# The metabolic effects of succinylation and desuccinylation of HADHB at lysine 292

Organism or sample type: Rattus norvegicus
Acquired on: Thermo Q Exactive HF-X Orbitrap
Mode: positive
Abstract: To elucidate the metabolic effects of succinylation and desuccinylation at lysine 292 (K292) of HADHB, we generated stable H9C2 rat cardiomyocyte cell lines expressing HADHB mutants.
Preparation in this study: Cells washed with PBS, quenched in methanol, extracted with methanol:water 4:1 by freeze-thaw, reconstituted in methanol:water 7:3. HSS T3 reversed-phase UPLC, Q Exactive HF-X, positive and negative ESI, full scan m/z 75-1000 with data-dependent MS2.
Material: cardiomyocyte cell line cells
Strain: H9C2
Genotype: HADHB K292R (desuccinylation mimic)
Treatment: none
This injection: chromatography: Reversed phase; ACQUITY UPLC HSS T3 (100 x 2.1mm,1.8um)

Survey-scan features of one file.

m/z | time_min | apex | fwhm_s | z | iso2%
172.9565 | 4.81 | 6.3e5 | 8 | - | -
284.9723 | 4.81 | 6.3e5 | 7 | - | -
157.1221 | 4.82 | 1.5e6 | 4 | - | -
83.0656 | 4.82 | 1.5e6 | 17 | - | -
342.1365 | 4.82 | 9.8e5 | 6 | - | -
195.0051 | 4.82 | 6.4e5 | 12 | - | -
139.0177 | 4.83 | 6.9e6 | 200 | - | -
109.5217 | 4.83 | 4.5e6 | 171 | - | -
261.1272 | 4.83 | 3.3e6 | 6 | - | -
95.0497 | 4.83 | 1.2e6 | 8 | - | -
287.0486 | 4.83 | 1.2e6 | 3 | - | -
83.0499 | 4.83 | 8.1e5 | 6 | - | -
111.0441 | 4.83 | 7.6e5 | 23 | - | -
616.2340 | 4.85 | 9.1e5 | 4 | - | -
175.0965 | 4.85 | 8.8e5 | 5 | - | -
225.1484 | 4.86 | 7.6e5 | 25 | - | -
85.0289 | 4.86 | 6.5e5 | 10 | - | -
183.1382 | 4.86 | 6.2e5 | 22 | - | -
97.0402 | 4.86 | 5.9e5 | 7 | - | -
218.9847 | 4.87 | 8.8e5 | 41 | - | -
266.1328 | 4.87 | 8.6e5 | 3 | - | -
98.0606 | 4.87 | 7.6e5 | 9 | - | -
244.1901 | 4.87 | 6.9e5 | 7 | - | -
835.1498 | 4.88 | 2.3e6 | 11 | - | -
197.1535 | 4.88 | 9.4e5 | 39 | - | -
705.5897 | 4.88 | 8.5e5 | 14 | - | -
304.1573 | 4.88 | 6.4e5 | 4 | - | -
249.1472 | 4.90 | 1.3e6 | 7 | - | -
227.1647 | 4.90 | 9.7e5 | 4 | - | -
96.9224 | 4.90 | 7.3e5 | 23 | - | -
178.1229 | 4.90 | 6.5e5 | 10 | - | -
200.1649 | 4.91 | 2.1e6 | 11 | - | -
191.1429 | 4.91 | 9.5e5 | 7 | - | -
124.0395 | 4.91 | 7.4e5 | 39 | - | -
251.0002 | 4.91 | 7.1e5 | 26 | - | -
215.1264 | 4.91 | 6.0e5 | 5 | - | -
80.0500 | 4.92 | 9.6e6 | 4 | - | -
216.1956 | 4.92 | 8.1e6 | 4 | - | -
257.2225 | 4.92 | 2.9e6 | 4 | - | -
232.1369 | 4.92 | 1.9e6 | 6 | - | -
198.1857 | 4.92 | 1.7e6 | 4 | - | -
171.1376 | 4.92 | 1.6e6 | 6 | - | -
222.1849 | 4.92 | 1.4e6 | 4 | - | -
170.1541 | 4.92 | 1.0e6 | 4 | - | -
239.1638 | 4.93 | 9.0e5 | 63 | - | -
89.0088 | 4.93 | 6.9e5 | 15 | - | -
558.2491 | 4.95 | 2.6e6 | 4 | - | -
257.2580 | 4.95 | 1.1e6 | 8 | - | -
144.1382 | 4.95 | 1.1e6 | 6 | - | -
223.1696 | 4.95 | 9.4e5 | 7 | - | -
102.5325 | 4.95 | 7.5e5 | 4 | - | -
171.0763 | 4.95 | 7.5e5 | 11 | - | -
208.1551 | 4.95 | 7.0e5 | 4 | - | -
126.0220 | 4.95 | 6.3e5 | 5 | - | -
290.2684 | 4.96 | 3.4e6 | 7 | 1 | -
340.1579 | 4.96 | 2.8e6 | 4 | - | -
202.2162 | 4.96 | 1.8e6 | 6 | - | -
560.2453 | 4.96 | 1.3e6 | 10 | - | -
705.5809 | 4.96 | 1.1e6 | 7 | - | -
836.2008 | 4.96 | 1.1e6 | 8 | - | -
782.5595 | 4.96 | 9.6e5 | 10 | - | -
149.0962 | 4.96 | 6.6e5 | 6 | - | -
121.0284 | 4.96 | 6.4e5 | 21 | - | -
180.1022 | 4.97 | 1.6e6 | 5 | - | -
315.1766 | 4.97 | 9.1e5 | 5 | - | -
179.1067 | 4.97 | 8.9e5 | 10 | - | -
152.9948 | 4.97 | 6.6e5 | 16 | - | -
293.1959 | 4.98 | 1.3e6 | 7 | - | -
384.2956 | 4.98 | 1.1e6 | 5 | - | -
211.1696 | 4.98 | 9.5e5 | 15 | - | -
310.2228 | 4.98 | 8.9e5 | 4 | - | -
367.2704 | 4.98 | 8.2e5 | 6 | - | -
253.1440 | 4.98 | 6.6e5 | 5 | - | -
159.1170 | 5.00 | 2.5e6 | 5 | - | -
546.1927 | 5.00 | 1.7e6 | 3 | - | -
213.9827 | 5.00 | 8.3e5 | 75 | - | -
361.1785 | 5.00 | 7.7e5 | 3 | - | -
262.2371 | 5.01 | 2.9e6 | 7 | - | -
153.1275 | 5.01 | 2.6e6 | 7 | - | -
181.1222 | 5.01 | 2.3e6 | 10 | - | -
199.1329 | 5.01 | 1.3e6 | 7 | - | -
241.1787 | 5.01 | 1.2e6 | 17 | - | -
428.3215 | 5.01 | 9.2e5 | 5 | - | -
258.1703 | 5.01 | 8.4e5 | 5 | - | -
480.1822 | 5.02 | 1.4e6 | 6 | - | -
135.1171 | 5.02 | 1.3e6 | 29 | - | -
758.5678 | 5.02 | 1.2e6 | 13 | - | -
95.0497 | 5.03 | 1.1e6 | 7 | - | -
612.1815 | 5.03 | 8.1e5 | 55 | - | -
838.4631 | 5.03 | 7.5e5 | 7 | - | -
236.1487 | 5.05 | 3.8e6 | 10 | - | -
933.4058 | 5.05 | 2.0e6 | 4 | - | -
219.1223 | 5.05 | 1.7e6 | 13 | - | -
684.1980 | 5.05 | 8.3e5 | 28 | - | -
244.2270 | 5.05 | 7.8e5 | 4 | - | -
144.0807 | 5.05 | 6.7e5 | 11 | - | -
95.0688 | 5.05 | 5.9e5 | 13 | - | -
241.1044 | 5.06 | 9.3e6 | 13 | 1 | -
145.0649 | 5.06 | 3.1e6 | 7 | - | -
163.0751 | 5.06 | 2.7e6 | 6 | - | -
